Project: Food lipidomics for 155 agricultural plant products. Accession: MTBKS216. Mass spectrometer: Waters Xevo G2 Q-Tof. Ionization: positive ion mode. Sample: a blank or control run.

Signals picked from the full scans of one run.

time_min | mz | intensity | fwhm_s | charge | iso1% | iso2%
8.59 | 811.745 | 3.8e2 | 3 | - | - | -
8.59 | 878.778 | 1.7e2 | 3 | - | - | -
8.60 | 851.792 | 3.6e2 | 6 | - | - | -
8.60 | 904.831 | 1.9e2 | 2 | - | - | -
8.60 | 862.798 | 1.8e2 | 4 | - | - | -
8.61 | 197.165 | 1.8e2 | 1 | - | - | -
8.61 | 209.079 | 1.8e2 | 3 | - | - | -
8.61 | 796.737 | 4.6e2 | 2 | - | - | -
8.61 | 901.802 | 3.7e2 | 4 | - | - | -
8.61 | 849.805 | 2.1e2 | 2 | - | - | -
8.62 | 155.122 | 3.3e2 | 3 | - | - | -
8.62 | 864.805 | 3.1e2 | 2 | - | - | -
8.62 | 874.801 | 4.5e2 | 3 | - | - | -
8.62 | 195.127 | 2.6e2 | 2 | - | - | -
8.62 | 823.758 | 2.1e2 | 2 | - | - | -
8.62 | 941.836 | 1.9e2 | 2 | - | - | -
8.62 | 875.803 | 4.1e2 | 2 | 1 | 29 | -
8.62 | 839.773 | 2.2e2 | 2 | - | - | -
8.63 | 156.114 | 2.7e2 | 2 | - | - | -
8.63 | 811.730 | 2.4e2 | 3 | - | - | -
8.63 | 852.776 | 2.2e2 | 2 | - | - | -
8.63 | 158.156 | 1.6e2 | 3 | - | - | -
8.63 | 156.141 | 3.7e2 | 2 | - | - | -
8.63 | 862.784 | 2.7e2 | 3 | - | - | -
8.63 | 879.837 | 1.7e2 | 2 | - | - | -
8.64 | 877.809 | 2.9e2 | 4 | - | - | -
8.64 | 198.157 | 2.2e2 | 4 | - | - | -
8.64 | 865.809 | 1.7e2 | 3 | - | - | -
8.64 | 863.791 | 3.0e2 | 4 | - | - | -
8.64 | 167.033 | 3.0e2 | 3 | - | - | -
8.64 | 942.841 | 2.4e2 | 1 | - | - | -
8.65 | 183.152 | 5.9e2 | 2 | - | - | -
8.65 | 209.083 | 3.5e2 | 1 | - | - | -
8.65 | 125.108 | 2.1e2 | 4 | - | - | -
8.65 | 823.751 | 1.9e2 | 4 | - | - | -
8.65 | 142.121 | 2.9e2 | 2 | - | - | -
8.65 | 251.176 | 2.4e2 | 2 | - | - | -
8.65 | 251.188 | 3.4e2 | 2 | - | - | -
8.65 | 129.107 | 2.9e2 | 2 | - | - | -
8.65 | 111.092 | 2.5e2 | 3 | - | - | -
8.65 | 207.163 | 2.0e2 | 3 | - | - | -
8.65 | 198.162 | 2.0e2 | 2 | - | - | -
8.66 | 149.022 | 5.6e2 | 3 | - | - | -
8.66 | 155.116 | 3.4e2 | 2 | - | - | -
8.66 | 338.343 | 3.3e2 | 5 | - | - | -
8.66 | 157.133 | 2.7e2 | 2 | - | - | -
8.66 | 878.789 | 2.3e2 | 2 | - | - | -
8.66 | 903.812 | 2.1e2 | 3 | - | - | -
8.66 | 206.157 | 2.1e2 | 2 | - | - | -
8.66 | 413.275 | 1.8e2 | 2 | - | - | -
8.67 | 187.127 | 3.3e2 | 2 | - | - | -
8.67 | 890.823 | 2.0e2 | 2 | - | - | -
8.67 | 862.800 | 1.9e2 | 3 | - | - | -
8.67 | 904.824 | 4.8e2 | 2 | - | - | -
8.67 | 427.377 | 4.1e2 | 3 | - | - | -
8.67 | 234.052 | 2.2e2 | 2 | - | - | -
8.67 | 848.779 | 2.1e2 | 2 | - | - | -
8.67 | 851.744 | 2.1e2 | 2 | - | - | -
8.67 | 877.828 | 2.0e2 | 2 | - | - | -
8.67 | 822.764 | 1.9e2 | 1 | - | - | -
8.68 | 874.775 | 4.0e2 | 2 | - | - | -
8.68 | 419.314 | 2.3e2 | 3 | - | - | -
8.68 | 171.146 | 5.7e2 | 5 | - | - | -
8.68 | 427.388 | 5.0e2 | 3 | - | - | -
8.68 | 892.807 | 3.0e2 | 2 | - | - | -
8.68 | 836.763 | 5.1e2 | 4 | 1 | 80 | 82
8.68 | 167.037 | 4.5e2 | 7 | - | - | -
8.68 | 155.120 | 3.6e2 | 1 | - | - | -
8.68 | 207.154 | 2.3e2 | 2 | - | - | -
8.69 | 137.105 | 5.5e2 | 2 | - | - | -
8.69 | 338.333 | 2.5e2 | 2 | - | - | -
8.69 | 808.736 | 2.4e2 | 3 | - | - | -
8.69 | 219.175 | 2.3e2 | 3 | - | - | -
8.69 | 878.803 | 2.1e2 | 1 | - | - | -
8.69 | 428.388 | 1.9e2 | 2 | - | - | -
8.69 | 826.769 | 1.8e2 | 5 | - | - | -
8.69 | 876.794 | 1.7e2 | 2 | - | - | -
8.70 | 825.790 | 5.3e2 | 2 | - | - | -
8.70 | 279.159 | 4.4e2 | 3 | - | - | -
8.70 | 392.285 | 3.6e2 | 4 | - | - | -
8.70 | 450.344 | 2.9e2 | 2 | - | - | -
8.70 | 810.738 | 2.7e2 | 2 | - | - | -
8.70 | 865.780 | 2.1e2 | 4 | - | - | -
8.70 | 198.159 | 1.7e2 | 2 | - | - | -
8.70 | 128.107 | 4.9e2 | 3 | - | - | -
8.70 | 172.169 | 3.2e2 | 2 | - | - | -
8.70 | 436.341 | 2.8e2 | 2 | - | - | -
8.70 | 874.794 | 2.7e2 | 2 | - | - | -
8.70 | 137.110 | 2.1e2 | 4 | - | - | -
8.70 | 251.130 | 1.6e2 | 6 | - | - | -
8.71 | 901.807 | 2.4e2 | 3 | - | - | -
8.71 | 878.823 | 2.2e2 | 3 | - | - | -
8.71 | 188.964 | 3.7e2 | 2 | - | - | -
8.71 | 125.111 | 2.2e2 | 4 | - | - | -
8.72 | 865.813 | 5.1e2 | 1 | - | - | -
8.72 | 838.779 | 4.2e2 | 3 | - | - | -
8.72 | 171.130 | 1.9e2 | 1 | - | - | -
8.72 | 151.126 | 3.0e2 | 2 | - | - | -
8.72 | 877.786 | 2.6e2 | 4 | - | - | -
8.72 | 836.728 | 2.4e2 | 2 | - | - | -
8.72 | 866.824 | 4.6e2 | 4 | - | - | -
8.72 | 158.154 | 3.0e2 | 3 | - | - | -
8.72 | 810.779 | 1.7e2 | 3 | - | - | -
8.72 | 419.304 | 1.6e2 | 2 | - | - | -
8.73 | 237.113 | 3.7e2 | 2 | - | - | -
8.73 | 851.775 | 3.0e2 | 2 | - | - | -
8.73 | 183.147 | 5.2e2 | 3 | - | - | -
8.73 | 849.779 | 2.1e2 | 4 | - | - | -
8.73 | 165.138 | 1.9e2 | 4 | - | - | -
8.74 | 796.753 | 2.1e2 | 2 | - | - | -
8.74 | 413.282 | 2.4e2 | 2 | - | - | -
8.75 | 301.213 | 5.3e2 | 4 | - | - | -
8.75 | 156.137 | 2.4e2 | 3 | - | - | -
8.75 | 169.127 | 4.6e2 | 3 | - | - | -
8.75 | 862.788 | 4.5e2 | 3 | - | - | -
8.75 | 139.126 | 2.9e2 | 4 | - | - | -
8.75 | 155.119 | 2.6e2 | 2 | - | - | -
8.75 | 190.965 | 3.3e2 | 1 | - | - | -
8.76 | 427.386 | 4.1e2 | 2 | - | - | -
8.76 | 209.078 | 2.0e2 | 1 | - | - | -
8.76 | 865.789 | 5.5e2 | 3 | - | - | -
8.76 | 338.347 | 4.9e2 | 2 | - | - | -
8.77 | 829.731 | 5.1e2 | 3 | - | - | -
8.77 | 826.777 | 4.5e2 | 2 | - | - | -
8.77 | 853.801 | 3.4e2 | 1 | - | - | -
8.77 | 837.763 | 3.3e2 | 3 | - | - | -
8.77 | 142.125 | 2.3e2 | 2 | - | - | -
8.77 | 839.796 | 2.0e2 | 3 | - | - | -
8.77 | 219.177 | 3.3e2 | 2 | - | - | -
8.78 | 111.093 | 2.8e2 | 1 | - | - | -
8.78 | 137.106 | 2.3e2 | 2 | - | - | -
8.78 | 207.160 | 3.2e2 | 2 | - | - | -
8.78 | 279.160 | 3.1e2 | 2 | - | - | -
8.78 | 892.815 | 2.8e2 | 3 | - | - | -
8.78 | 810.737 | 2.4e2 | 2 | - | - | -
8.78 | 822.753 | 2.1e2 | 2 | - | - | -
8.78 | 880.833 | 2.0e2 | 3 | - | - | -
8.78 | 155.123 | 1.6e2 | 2 | - | - | -
8.78 | 129.105 | 2.2e2 | 9 | - | - | -
8.79 | 209.085 | 2.4e2 | 2 | - | - | -
8.80 | 149.022 | 4.4e2 | 2 | - | - | -
8.80 | 865.821 | 2.0e2 | 2 | - | - | -
8.80 | 427.372 | 5.6e2 | 3 | - | - | -
8.80 | 155.119 | 4.4e2 | 1 | - | - | -
8.80 | 838.772 | 3.9e2 | 1 | - | - | -
8.81 | 171.149 | 5.8e2 | 20 | - | - | -
8.81 | 338.335 | 2.7e2 | 2 | - | - | -
8.81 | 156.140 | 4.8e2 | 2 | - | - | -
8.81 | 125.105 | 2.9e2 | 3 | - | - | -
8.82 | 848.761 | 1.7e2 | 2 | - | - | -
8.82 | 825.787 | 3.3e2 | 2 | - | - | -
8.82 | 207.166 | 1.6e2 | 2 | - | - | -
8.83 | 830.725 | 5.2e2 | 1 | - | - | -
8.83 | 876.781 | 3.1e2 | 2 | - | - | -
8.84 | 151.125 | 3.8e2 | 2 | - | - | -
8.84 | 893.859 | 1.8e2 | 4 | - | - | -
8.84 | 836.770 | 2.2e2 | 2 | 1 | 69 | -
8.84 | 301.213 | 5.0e2 | 2 | - | - | -
8.84 | 171.160 | 3.2e2 | 2 | - | - | -
8.84 | 865.817 | 2.8e2 | 2 | - | - | -
8.85 | 190.961 | 4.5e2 | 2 | - | - | -
8.85 | 413.281 | 2.1e2 | 3 | - | - | -
8.85 | 436.347 | 5.2e2 | 2 | - | - | -
8.85 | 155.121 | 2.9e2 | 1 | - | - | -
8.85 | 839.798 | 2.2e2 | 2 | - | - | -
8.87 | 427.375 | 4.1e2 | 3 | - | - | -
8.87 | 234.056 | 3.3e2 | 2 | - | - | -
8.87 | 251.133 | 2.4e2 | 3 | - | - | -
8.87 | 893.826 | 1.9e2 | 4 | - | - | -
8.87 | 237.109 | 3.0e2 | 2 | - | - | -
8.87 | 188.201 | 2.4e2 | 2 | - | - | -
8.88 | 918.851 | 4.2e2 | 2 | - | - | -
8.88 | 1217.383 | 3.6e2 | 2 | - | - | -
8.88 | 142.120 | 3.3e2 | 4 | - | - | -
8.88 | 852.780 | 2.5e2 | 3 | - | - | -
8.88 | 810.749 | 2.1e2 | 6 | - | - | -
8.88 | 864.807 | 2.0e2 | 4 | - | - | -
8.88 | 301.230 | 1.8e2 | 2 | - | - | -
8.88 | 185.117 | 1.6e2 | 1 | - | - | -
8.88 | 919.834 | 3.6e2 | 3 | - | - | -
8.88 | 866.805 | 3.3e2 | 4 | - | - | -
8.88 | 879.824 | 2.2e2 | 3 | - | - | -
8.88 | 1221.402 | 1.9e2 | 1 | - | - | -
8.89 | 1217.400 | 3.9e2 | 2 | 1 | 64 | -
8.89 | 137.107 | 2.0e2 | 1 | - | - | -
8.89 | 251.185 | 1.8e2 | 3 | - | - | -
8.89 | 226.193 | 3.8e2 | 2 | - | - | -
8.89 | 1219.417 | 3.5e2 | 3 | - | - | -
8.89 | 917.826 | 3.9e2 | 2 | - | - | -
8.89 | 125.107 | 3.8e2 | 1 | - | - | -
8.90 | 427.383 | 5.5e2 | 5 | - | - | -
8.90 | 1216.434 | 3.6e2 | 2 | - | - | -
8.90 | 165.141 | 1.8e2 | 3 | - | - | -
8.90 | 190.959 | 5.8e2 | 3 | - | - | -
8.90 | 918.839 | 5.2e2 | 4 | - | - | -
8.90 | 129.102 | 2.0e2 | 2 | - | - | -
8.90 | 199.171 | 1.7e2 | 1 | - | - | -
8.91 | 450.348 | 3.4e2 | 3 | - | - | -
8.91 | 158.155 | 2.6e2 | 4 | - | - | -
8.91 | 1216.380 | 2.4e2 | 2 | - | - | -
8.91 | 811.758 | 2.2e2 | 1 | - | - | -
8.91 | 851.801 | 5.3e2 | 1 | - | - | -
8.91 | 891.802 | 3.5e2 | 4 | - | - | -
8.92 | 301.214 | 4.7e2 | 4 | - | - | -
8.92 | 209.085 | 3.0e2 | 1 | - | - | -
8.92 | 825.780 | 2.2e2 | 2 | - | - | -
8.92 | 881.747 | 2.4e2 | 2 | - | - | -
8.92 | 219.176 | 2.3e2 | 4 | - | - | -
8.92 | 170.152 | 1.9e2 | 3 | - | - | -
8.93 | 904.826 | 3.3e2 | 4 | - | - | -
8.93 | 142.124 | 2.7e2 | 4 | - | - | -
8.94 | 944.873 | 2.9e2 | 2 | - | - | -
8.94 | 169.128 | 4.1e2 | 2 | - | - | -
8.94 | 169.098 | 1.8e2 | 2 | - | - | -
8.95 | 943.851 | 2.6e2 | 3 | - | - | -
8.95 | 111.091 | 2.2e2 | 2 | - | - | -
8.95 | 183.150 | 4.6e2 | 6 | - | - | -
8.95 | 852.795 | 3.4e2 | 5 | - | - | -
8.95 | 853.794 | 3.3e2 | 2 | - | - | -
8.95 | 129.067 | 2.8e2 | 3 | - | - | -
8.95 | 129.100 | 1.8e2 | 1 | - | - | -
8.96 | 301.218 | 4.7e2 | 2 | - | - | -
8.96 | 903.837 | 3.4e2 | 2 | - | - | -
8.96 | 879.820 | 3.1e2 | 2 | - | - | -
8.96 | 137.106 | 2.5e2 | 3 | - | - | -
8.96 | 904.802 | 5.3e2 | 1 | - | - | -
8.96 | 206.155 | 2.0e2 | 3 | - | - | -
8.96 | 824.776 | 4.0e2 | 4 | - | - | -
8.96 | 251.188 | 3.0e2 | 2 | - | - | -
8.96 | 436.344 | 1.8e2 | 3 | - | - | -
8.97 | 864.789 | 2.7e2 | 4 | - | - | -
8.98 | 879.835 | 2.3e2 | 1 | - | - | -
8.98 | 413.258 | 1.9e2 | 3 | - | - | -
8.98 | 902.812 | 5.1e2 | 1 | - | - | -
8.98 | 279.157 | 4.2e2 | 3 | - | - | -
8.98 | 919.847 | 2.6e2 | 5 | - | - | -
8.98 | 139.127 | 2.3e2 | 3 | - | - | -
8.99 | 338.339 | 4.4e2 | 2 | - | - | -
8.99 | 167.032 | 3.5e2 | 4 | - | - | -
8.99 | 155.114 | 2.6e2 | 1 | - | - | -
8.99 | 128.101 | 1.8e2 | 1 | - | - | -
8.99 | 891.817 | 1.6e2 | 2 | - | - | -
8.99 | 877.810 | 4.3e2 | 2 | - | - | -
8.99 | 879.808 | 4.0e2 | 2 | - | - | -
8.99 | 206.148 | 1.7e2 | 2 | - | - | -
8.99 | 796.723 | 2.2e2 | 3 | - | - | -
9.00 | 151.119 | 3.8e2 | 4 | - | - | -
9.00 | 822.759 | 2.5e2 | 1 | - | - | -
9.00 | 199.165 | 1.9e2 | 2 | - | - | -
9.01 | 427.377 | 5.5e2 | 1 | - | - | -
9.01 | 219.175 | 3.3e2 | 3 | - | - | -
9.01 | 209.077 | 1.7e2 | 3 | - | - | -
9.01 | 147.926 | 5.5e2 | 2 | - | - | -
9.01 | 839.786 | 5.1e2 | 7 | - | - | -
9.01 | 158.155 | 3.2e2 | 4 | - | - | -
9.01 | 139.123 | 3.1e2 | 2 | - | - | -
9.01 | 824.755 | 2.9e2 | 3 | - | - | -
9.02 | 125.106 | 3.3e2 | 3 | - | - | -
9.02 | 865.801 | 2.7e2 | 8 | - | - | -
9.02 | 156.117 | 2.5e2 | 2 | - | - | -
9.02 | 309.231 | 2.0e2 | 3 | - | - | -
9.02 | 129.097 | 3.4e2 | 2 | - | - | -
9.02 | 392.295 | 2.9e2 | 2 | - | - | -
9.02 | 851.781 | 2.9e2 | 3 | - | - | -
9.02 | 906.863 | 1.6e2 | 1 | - | - | -
9.02 | 867.826 | 1.6e2 | 2 | - | - | -
9.03 | 279.154 | 2.4e2 | 4 | - | - | -
9.04 | 427.374 | 4.9e2 | 3 | - | - | -
9.04 | 188.201 | 3.6e2 | 2 | - | - | -
9.04 | 413.269 | 2.1e2 | 2 | - | - | -
9.04 | 810.747 | 3.6e2 | 1 | - | - | -
9.04 | 894.844 | 3.6e2 | 2 | - | - | -
9.05 | 149.026 | 5.9e2 | 2 | - | - | -
9.05 | 207.156 | 4.4e2 | 2 | - | - | -
9.05 | 128.103 | 4.1e2 | 3 | - | - | -
9.05 | 199.167 | 3.5e2 | 1 | - | - | -
9.05 | 371.310 | 2.0e2 | 1 | - | - | -
9.06 | 251.184 | 3.4e2 | 4 | - | - | -
9.06 | 839.788 | 3.2e2 | 2 | - | - | -
9.06 | 139.123 | 4.0e2 | 4 | - | - | -
9.07 | 838.765 | 2.7e2 | 2 | - | - | -
9.07 | 237.114 | 1.6e2 | 2 | - | - | -
9.07 | 237.180 | 1.9e2 | 3 | - | - | -
9.07 | 263.204 | 1.6e2 | 2 | - | - | -
9.08 | 285.228 | 1.9e2 | 3 | - | - | -
9.08 | 852.798 | 2.6e2 | 3 | - | - | -
9.08 | 207.160 | 2.6e2 | 3 | - | - | -
9.08 | 399.344 | 1.9e2 | 2 | - | - | -
9.08 | 881.799 | 1.7e2 | 3 | - | - | -
9.09 | 237.188 | 2.6e2 | 1 | - | - | -
9.09 | 219.175 | 5.5e2 | 2 | - | - | -
9.09 | 167.033 | 5.1e2 | 2 | - | - | -
9.09 | 892.844 | 2.0e2 | 2 | - | - | -
9.10 | 301.215 | 3.9e2 | 7 | - | - | -
9.10 | 852.775 | 2.6e2 | 2 | - | - | -
9.10 | 824.771 | 2.2e2 | 1 | - | - | -
9.10 | 215.020 | 2.0e2 | 2 | - | - | -
9.11 | 892.814 | 2.1e2 | 2 | - | - | -
9.11 | 183.149 | 5.5e2 | 5 | - | - | -
9.11 | 427.381 | 5.1e2 | 2 | - | - | -
9.11 | 155.116 | 4.8e2 | 2 | - | - | -
9.12 | 338.346 | 3.1e2 | 3 | - | - | -
9.12 | 206.154 | 2.8e2 | 2 | - | - | -
9.12 | 114.089 | 2.6e2 | 1 | - | - | -
9.12 | 864.812 | 2.2e2 | 2 | - | - | -
9.12 | 279.157 | 4.2e2 | 3 | - | - | -
9.12 | 125.108 | 2.5e2 | 5 | - | - | -
9.12 | 183.138 | 2.5e2 | 2 | - | - | -
9.13 | 198.157 | 3.4e2 | 2 | - | - | -
9.13 | 137.113 | 3.1e2 | 2 | - | - | -
9.13 | 878.803 | 2.8e2 | 3 | - | - | -
9.13 | 864.836 | 2.7e2 | 1 | - | - | -
9.13 | 850.790 | 2.5e2 | 1 | - | - | -
9.13 | 279.165 | 2.1e2 | 2 | - | - | -
9.13 | 199.175 | 1.7e2 | 2 | - | - | -
9.13 | 128.102 | 1.7e2 | 3 | - | - | -
9.14 | 147.928 | 4.2e2 | 3 | - | - | -
9.14 | 155.121 | 2.3e2 | 2 | - | - | -
9.14 | 241.203 | 2.3e2 | 2 | - | - | -
9.14 | 894.836 | 2.3e2 | 3 | - | - | -
9.14 | 142.121 | 2.0e2 | 6 | - | - | -
9.14 | 838.795 | 1.8e2 | 2 | - | - | -
9.15 | 147.937 | 4.2e2 | 3 | - | - | -
9.15 | 279.091 | 2.3e2 | 2 | - | - | -
9.15 | 436.348 | 2.6e2 | 2 | - | - | -
9.15 | 427.368 | 5.1e2 | 3 | - | - | -
9.16 | 137.103 | 3.1e2 | 2 | - | - | -
9.16 | 129.104 | 2.7e2 | 6 | - | - | -
9.16 | 233.157 | 2.5e2 | 3 | - | - | -
9.16 | 853.785 | 2.6e2 | 2 | - | - | -
9.16 | 114.093 | 2.1e2 | 5 | - | - | -
9.17 | 167.034 | 3.5e2 | 4 | - | - | -
9.17 | 228.196 | 1.9e2 | 3 | - | - | -
9.17 | 881.809 | 1.9e2 | 2 | - | - | -
9.17 | 157.086 | 1.6e2 | 1 | - | - | -
9.18 | 234.056 | 3.2e2 | 1 | - | - | -
9.18 | 876.799 | 2.2e2 | 5 | 1 | 76 | 56
9.18 | 157.137 | 1.6e2 | 3 | - | - | -
9.18 | 852.819 | 2.9e2 | 3 | - | - | -
9.18 | 151.122 | 2.4e2 | 2 | - | - | -
9.19 | 338.340 | 5.7e2 | 1 | - | - | -
9.19 | 392.277 | 2.6e2 | 3 | - | - | -
9.20 | 824.785 | 1.7e2 | 3 | - | - | -
9.21 | 199.174 | 3.0e2 | 4 | - | - | -
9.21 | 137.108 | 2.4e2 | 1 | - | - | -
9.21 | 142.125 | 1.8e2 | 3 | - | - | -
9.21 | 155.119 | 4.1e2 | 1 | - | - | -
9.21 | 198.162 | 2.4e2 | 5 | - | - | -
9.21 | 111.095 | 2.4e2 | 4 | - | - | -
9.21 | 125.107 | 2.0e2 | 6 | - | - | -
9.22 | 810.752 | 1.9e2 | 3 | - | - | -
9.22 | 129.111 | 2.2e2 | 3 | - | - | -
9.23 | 279.155 | 3.2e2 | 3 | - | - | -
9.23 | 235.167 | 2.2e2 | 2 | - | - | -
9.24 | 171.138 | 5.9e2 | 3 | - | - | -
9.24 | 219.169 | 2.9e2 | 3 | - | - | -
9.24 | 302.219 | 2.5e2 | 1 | - | - | -
9.24 | 878.799 | 4.5e2 | 1 | - | - | -
9.24 | 451.361 | 2.9e2 | 2 | - | - | -
9.24 | 207.158 | 2.4e2 | 2 | - | - | -
9.25 | 187.123 | 4.0e2 | 1 | - | - | -
9.25 | 822.762 | 3.9e2 | 3 | - | - | -
9.25 | 139.127 | 2.9e2 | 2 | - | - | -
9.26 | 450.361 | 4.7e2 | 2 | - | - | -
9.26 | 170.157 | 3.2e2 | 2 | - | - | -
9.26 | 838.779 | 2.7e2 | 3 | - | - | -
9.26 | 251.184 | 2.1e2 | 4 | - | - | -
9.26 | 1292.404 | 3.6e2 | 3 | - | - | -
9.26 | 199.170 | 3.4e2 | 3 | - | - | -
9.26 | 142.124 | 2.8e2 | 2 | - | - | -
9.26 | 167.033 | 4.6e2 | 4 | - | - | -
9.26 | 853.786 | 2.2e2 | 2 | - | - | -
9.27 | 129.101 | 2.9e2 | 1 | - | - | -
9.27 | 167.029 | 1.9e2 | 3 | - | - | -
9.27 | 1291.408 | 3.1e2 | 2 | - | - | -
9.28 | 920.833 | 3.6e2 | 1 | - | - | -
9.28 | 158.155 | 2.9e2 | 3 | - | - | -
9.28 | 153.126 | 2.2e2 | 2 | - | - | -
9.28 | 111.091 | 2.1e2 | 3 | - | - | -
9.28 | 427.383 | 3.7e2 | 2 | - | - | -
9.29 | 338.334 | 2.3e2 | 2 | - | - | -
9.29 | 419.319 | 1.7e2 | 3 | - | - | -
9.29 | 155.121 | 2.6e2 | 2 | - | - | -
9.29 | 920.860 | 2.3e2 | 4 | 1 | 63 | -
9.29 | 413.268 | 2.5e2 | 3 | - | - | -
9.30 | 392.290 | 4.4e2 | 4 | - | - | -
9.31 | 879.812 | 4.8e2 | 2 | - | - | -
9.31 | 129.105 | 3.6e2 | 2 | - | - | -
9.31 | 436.348 | 2.3e2 | 3 | - | - | -
9.31 | 906.866 | 2.2e2 | 3 | - | - | -
9.31 | 185.114 | 1.8e2 | 1 | - | - | -
9.32 | 920.879 | 3.2e2 | 2 | - | - | -
9.32 | 128.108 | 4.5e2 | 3 | - | - | -
9.32 | 142.120 | 3.1e2 | 3 | - | - | -
9.32 | 309.224 | 1.7e2 | 2 | - | - | -
9.33 | 129.098 | 3.6e2 | 2 | - | - | -
9.33 | 904.829 | 3.3e2 | 2 | - | - | -
9.33 | 884.784 | 1.6e2 | 1 | - | - | -
9.33 | 392.283 | 2.3e2 | 2 | - | - | -
9.34 | 198.162 | 4.0e2 | 2 | - | - | -
